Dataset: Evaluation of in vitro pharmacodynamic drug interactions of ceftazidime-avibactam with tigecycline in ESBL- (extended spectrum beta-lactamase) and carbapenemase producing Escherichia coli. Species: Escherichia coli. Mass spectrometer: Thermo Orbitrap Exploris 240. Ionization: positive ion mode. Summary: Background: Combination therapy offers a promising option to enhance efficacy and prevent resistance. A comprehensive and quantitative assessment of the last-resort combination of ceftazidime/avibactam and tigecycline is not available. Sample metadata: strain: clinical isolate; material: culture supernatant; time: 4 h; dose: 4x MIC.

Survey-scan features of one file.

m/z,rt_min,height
798.459,2.82,6.4e5
72.081,2.84,4.3e6
251.159,2.84,1.6e6
326.171,2.84,1.5e6
594.385,2.84,6.8e5
280.167,2.84,6.6e5
124.039,2.85,1.6e6
183.149,2.85,8.6e5
576.313,2.85,5.8e5
120.081,2.87,2.7e6
306.108,2.87,1.7e6
156.113,2.87,1.0e6
307.111,2.87,6.4e5
247.119,2.88,1.5e6
288.098,2.88,9.3e5
272.139,2.88,5.8e5
558.328,2.90,2.1e6
699.391,2.92,1.0e6
677.422,2.92,5.3e5
701.407,2.93,1.3e6
164.070,2.93,7.9e5
251.136,2.93,6.4e5
721.387,2.95,1.4e6
265.145,2.95,6.1e5
741.428,2.96,1.0e6
240.102,2.98,6.4e6
350.207,2.98,5.6e6
644.376,2.98,1.8e6
735.391,2.98,9.3e5
721.449,2.98,8.5e5
719.433,2.98,7.7e5
219.113,2.98,5.8e5
262.094,2.98,5.4e5
513.268,2.99,8.4e5
251.161,2.99,8.2e5
607.381,2.99,8.2e5
219.149,2.99,7.7e5
378.213,3.01,1.0e6
245.128,3.01,1.0e6
120.081,3.02,3.7e6
